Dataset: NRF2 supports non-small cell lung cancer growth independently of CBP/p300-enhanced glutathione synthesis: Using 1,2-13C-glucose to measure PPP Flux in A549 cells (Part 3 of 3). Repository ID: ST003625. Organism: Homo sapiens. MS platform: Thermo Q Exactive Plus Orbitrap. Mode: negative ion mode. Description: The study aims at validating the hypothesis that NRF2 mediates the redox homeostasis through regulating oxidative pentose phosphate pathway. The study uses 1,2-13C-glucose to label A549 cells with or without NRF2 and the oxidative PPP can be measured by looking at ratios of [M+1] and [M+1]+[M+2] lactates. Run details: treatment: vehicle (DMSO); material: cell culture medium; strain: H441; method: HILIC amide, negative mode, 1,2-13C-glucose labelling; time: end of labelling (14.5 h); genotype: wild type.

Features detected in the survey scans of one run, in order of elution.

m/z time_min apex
183.138 5.01 9.0e4
125.899 5.01 2.3e5
76.969 5.01 1.1e5
197.154 5.01 8.3e4
248.846 5.02 8.5e4
125.899 5.04 2.4e5
116.923 5.04 1.6e5
389.063 5.04 1.2e5
293.891 5.04 9.3e4
394.308 5.05 9.6e4
284.919 5.05 1.4e5
365.063 5.05 1.3e5
249.100 5.06 8.7e4
283.538 5.07 1.0e5
116.968 5.07 1.6e5
184.937 5.07 1.5e5
116.888 5.07 1.1e5
278.293 5.07 1.1e5
510.763 5.07 8.9e4
169.876 5.08 2.0e5
378.814 5.08 1.2e5
155.063 5.08 1.0e5
116.933 5.08 4.4e5
306.251 5.08 1.4e5
407.081 5.10 1.1e5
155.007 5.10 1.1e5
292.891 5.10 3.0e5
316.982 5.10 1.3e5
382.067 5.10 1.1e5
518.752 5.10 9.2e4
194.896 5.10 8.8e4
169.876 5.11 2.3e5
116.886 5.11 1.7e5
154.938 5.11 1.1e5
178.842 5.11 8.3e4
76.969 5.11 1.6e5
310.648 5.11 1.2e5
334.938 5.11 1.2e5
214.968 5.11 1.0e5
248.846 5.11 9.0e4
125.899 5.12 2.9e5
511.759 5.12 1.9e5
202.026 5.12 9.1e4
217.011 5.12 1.9e5
388.812 5.13 2.2e5
155.063 5.13 1.1e5
116.933 5.13 4.7e5
120.021 5.13 3.3e5
116.968 5.13 1.6e5
109.039 5.13 9.3e4
95.980 5.14 8.7e4
60.001 5.15 1.4e5
137.026 5.15 9.6e4
91.030 5.15 8.3e4
125.899 5.15 2.3e5
217.011 5.15 1.7e5
116.923 5.15 1.6e5
116.887 5.15 1.4e5
383.066 5.16 5.5e5
511.090 5.16 3.6e5
311.169 5.16 1.9e5
116.968 5.16 1.6e5
324.914 5.16 8.7e4
147.029 5.16 1.4e5
390.047 5.16 9.2e4
297.153 5.16 1.2e5
283.788 5.16 9.8e4
169.122 5.16 8.9e4
174.992 5.17 1.9e5
99.924 5.18 2.4e5
154.939 5.19 1.0e5
226.875 5.19 9.0e4
510.763 5.19 8.6e4
120.021 5.19 3.5e5
122.032 5.20 9.1e4
391.717 5.20 8.8e4
388.561 5.20 2.4e5
125.899 5.20 2.3e5
137.026 5.20 8.6e4
202.025 5.20 9.2e4
239.201 5.20 9.0e4
577.087 5.21 8.4e4
310.648 5.21 1.4e5
293.535 5.21 8.5e4
394.308 5.21 8.3e4
383.567 5.22 2.9e5
125.899 5.22 1.8e5
379.065 5.22 9.2e4
116.933 5.22 4.8e5
233.924 5.22 2.0e5
116.887 5.22 1.3e5
394.057 5.22 1.2e5
372.068 5.22 1.2e5
217.011 5.23 1.8e5
383.818 5.23 1.3e5
336.898 5.23 1.1e5
249.100 5.23 8.5e4
99.924 5.24 2.4e5
271.547 5.24 8.8e4
155.007 5.24 1.0e5
96.008 5.24 8.7e4
222.968 5.24 8.5e4
125.899 5.24 2.5e5
389.063 5.24 1.8e5
94.029 5.24 9.7e4
391.908 5.25 2.2e5
518.752 5.25 9.9e4
210.931 5.25 6.3e5
116.933 5.25 5.2e5
130.956 5.25 1.3e5
116.923 5.26 1.6e5
382.820 5.26 1.5e5
273.891 5.26 1.3e5
184.380 5.26 8.7e4
250.981 5.27 3.2e5
306.452 5.27 1.1e5
310.902 5.27 4.3e5
116.968 5.27 1.6e5
217.011 5.27 1.6e5
129.018 5.27 1.3e5
420.902 5.27 1.2e5
286.912 5.28 3.9e5
120.021 5.28 2.9e5
125.899 5.28 2.9e5
310.848 5.28 1.3e5
116.923 5.28 1.3e5
155.063 5.28 1.0e5
311.296 5.28 1.0e5
216.992 5.28 8.7e4
385.058 5.29 1.1e5
116.933 5.29 5.2e5
371.393 5.29 1.2e5
155.008 5.29 9.8e4
169.876 5.30 2.1e5
209.934 5.30 1.9e5
295.920 5.30 1.4e5
76.969 5.30 1.0e5
133.922 5.30 9.3e4
116.933 5.31 4.5e5
234.921 5.31 1.5e5
137.026 5.31 1.1e5
368.871 5.32 1.5e5
410.585 5.32 8.5e4
125.899 5.32 2.5e5
220.970 5.32 1.7e5
305.023 5.32 8.7e4
352.858 5.32 8.3e4
142.015 5.32 3.2e5
252.978 5.32 1.6e5
310.648 5.32 1.2e5
279.997 5.32 8.8e4
123.901 5.33 7.6e5
116.933 5.33 4.7e5
383.317 5.33 4.5e5
217.011 5.33 1.7e5
155.063 5.33 1.1e5
246.937 5.33 9.6e4
169.876 5.33 2.4e5
303.013 5.33 1.5e5
288.541 5.33 1.2e5
62.984 5.34 1.1e5
248.960 5.34 1.0e5
313.931 5.34 1.3e6
224.877 5.34 2.1e5
116.968 5.34 1.5e5
216.991 5.34 8.4e4
94.979 5.35 1.3e6
125.899 5.35 2.5e5
315.928 5.35 1.7e5
325.184 5.36 1.7e5
281.248 5.36 8.5e4
169.876 5.36 2.3e5
101.059 5.36 9.1e4
169.122 5.36 9.0e4
136.990 5.37 5.5e5
217.011 5.37 1.7e5
116.923 5.38 1.2e5
125.899 5.38 2.6e5
76.969 5.38 1.3e5
125.899 5.40 2.6e5
76.969 5.40 1.3e5
217.011 5.41 1.7e5
511.759 5.41 1.3e5
310.648 5.41 9.7e4
378.563 5.41 8.9e4
371.058 5.41 8.3e4
65.013 5.41 1.2e6
155.007 5.41 1.2e5
137.939 5.42 6.5e5
118.926 5.42 5.8e5
116.968 5.42 1.5e5
155.063 5.42 9.9e4
120.021 5.42 2.4e5
288.909 5.43 2.0e5
116.923 5.43 1.3e5
342.925 5.44 1.1e5
120.021 5.44 1.9e5
169.876 5.45 2.0e5
99.924 5.46 2.0e5
226.873 5.46 8.7e4
120.021 5.46 2.3e5
382.820 5.46 9.0e4
383.818 5.47 1.4e5
355.978 5.47 2.5e5
279.000 5.47 1.3e5
305.010 5.48 8.4e4
60.019 5.48 2.5e5
116.923 5.48 1.1e5
200.022 5.49 1.1e5
311.902 5.49 9.4e4
325.967 5.49 9.1e4
116.933 5.49 4.8e5
364.562 5.49 2.2e5
155.007 5.49 1.2e5
99.924 5.51 2.1e5
169.876 5.51 1.9e5
217.011 5.51 1.6e5
116.923 5.51 1.5e5
371.058 5.51 1.0e5
278.000 5.52 9.1e5
116.933 5.52 4.6e5
199.097 5.52 8.3e4
137.026 5.53 1.1e5
310.648 5.53 1.1e5
155.063 5.53 1.1e5
116.968 5.53 1.5e5
362.398 5.53 1.0e5
304.928 5.53 9.7e4
125.899 5.54 3.1e5
354.086 5.54 1.0e5
248.960 5.54 1.1e5
216.991 5.54 9.5e4
306.251 5.54 8.8e4
120.021 5.55 2.1e5
134.046 5.55 6.6e5
116.933 5.55 4.7e5
116.923 5.55 1.2e5
139.937 5.56 1.2e5
116.969 5.56 1.2e5
123.901 5.57 7.0e5
217.011 5.57 1.7e5
155.063 5.58 1.1e5
310.848 5.58 1.1e5
120.021 5.59 1.9e5
217.011 5.59 1.5e5
116.923 5.59 1.2e5
288.040 5.60 2.0e5
116.923 5.60 1.0e5
226.876 5.60 1.0e5
155.007 5.60 1.0e5
125.899 5.61 2.4e5
116.968 5.62 1.2e5
155.063 5.63 1.1e5
132.867 5.63 1.3e5
137.026 5.64 1.2e5
154.939 5.64 1.1e5
237.030 5.64 8.6e4
116.923 5.66 1.1e5
94.979 5.66 1.3e6
116.968 5.66 1.3e5
155.063 5.66 1.1e5
217.011 5.67 1.6e5
60.031 5.67 1.5e5
125.899 5.67 2.8e5
155.007 5.67 1.1e5
95.975 5.67 8.4e4
116.933 5.68 4.7e5
511.759 5.68 8.7e4
120.021 5.68 1.4e5
135.944 5.69 1.3e6
85.003 5.69 8.7e4
116.933 5.70 4.5e5
388.812 5.70 1.1e5
189.076 5.70 8.7e4
327.086 5.71 1.6e5
116.923 5.72 9.6e4
94.979 5.72 1.3e6
217.011 5.72 1.5e5
116.968 5.72 1.2e5
125.899 5.73 3.0e5
169.876 5.73 2.1e5
248.986 5.73 9.2e4
155.008 5.73 9.4e4
154.940 5.73 9.2e4
125.899 5.74 3.0e5
155.063 5.74 1.0e5
94.979 5.75 1.2e6
378.065 5.75 9.9e4
483.839 5.76 9.0e4
125.899 5.76 2.8e5
306.251 5.76 9.9e4
169.876 5.78 1.7e5
155.007 5.78 1.0e5
248.986 5.78 8.8e4
217.011 5.79 1.6e5
155.063 5.79 1.0e5
116.968 5.80 9.7e4
425.123 5.82 2.9e5
369.097 5.82 1.3e5
328.070 5.82 1.2e5
125.899 5.83 3.1e5
116.933 5.84 4.9e5
217.011 5.84 1.3e5
155.007 5.84 1.1e5
155.063 5.85 9.8e4
217.011 5.87 1.5e5
125.899 5.88 3.0e5
137.026 5.88 9.2e4
155.008 5.88 8.8e4
123.901 5.90 8.5e5
125.899 5.90 3.2e5
62.003 5.90 1.8e5
116.933 5.90 4.3e5
155.063 5.90 1.0e5
184.993 5.90 9.1e4
226.985 5.91 9.4e4
94.979 5.92 1.3e6
398.123 5.92 3.9e5
173.103 5.92 3.0e5
125.899 5.93 2.8e5
327.003 5.95 1.2e5
496.160 5.95 8.4e4
135.944 5.95 5.8e5
147.011 5.96 5.2e5
224.989 5.96 4.5e5
65.013 5.96 9.0e5
125.899 5.97 3.4e5
186.076 5.97 1.5e5
127.896 5.97 1.5e5
309.171 5.97 8.8e4
155.063 6.00 9.8e4
94.979 6.01 1.3e6
123.901 6.01 7.5e5
125.899 6.01 3.2e5
135.944 6.01 8.7e5
469.161 6.01 1.4e5
217.011 6.02 1.5e5
154.994 6.03 1.5e5
135.944 6.04 1.1e6
155.007 6.04 1.1e5
282.795 6.05 1.1e5
125.899 6.06 2.5e5
116.923 6.06 9.7e4
288.040 6.07 1.1e5
94.979 6.07 1.1e6
141.019 6.07 1.1e5
155.063 6.08 1.0e5
60.031 6.08 1.5e5
116.968 6.08 1.1e5
94.979 6.09 1.3e6
120.021 6.09 1.6e5
116.933 6.09 4.8e5
125.899 6.09 2.3e5
61.019 6.09 1.4e5
118.926 6.09 4.1e5
511.090 6.09 1.2e5
155.007 6.10 9.4e4
116.886 6.11 1.1e5
377.062 6.12 4.0e5
125.899 6.12 2.7e5
217.011 6.12 1.4e5
365.556 6.12 1.6e5
137.939 6.13 6.3e5
116.933 6.13 4.4e5
112.954 6.13 2.8e5
383.317 6.13 1.8e5
328.046 6.13 1.1e5
226.875 6.13 9.1e4
269.212 6.13 8.9e4
99.924 6.14 1.8e5
137.026 6.14 9.0e4
116.933 6.15 4.2e5
61.972 6.15 2.4e5
116.969 6.15 1.1e5
154.940 6.15 9.0e4
234.958 6.15 8.3e4
94.979 6.16 1.3e6
76.969 6.16 1.3e5
282.545 6.16 1.6e5
217.011 6.17 1.5e5
384.724 6.17 9.6e4
383.066 6.17 2.5e5
116.968 6.17 1.2e5
120.021 6.18 1.6e5
155.063 6.18 1.1e5
137.026 6.18 8.7e4
155.007 6.18 1.1e5
116.933 6.18 4.5e5
383.567 6.18 1.1e5
279.000 6.18 1.0e5
123.901 6.19 6.2e5
169.876 6.19 1.3e5
199.097 6.19 8.8e4
241.181 6.19 8.6e4
116.923 6.20 1.4e5
377.731 6.20 1.3e5
310.648 6.20 8.8e4
94.979 6.21 1.2e6
388.562 6.22 1.0e5
116.968 6.22 1.2e5
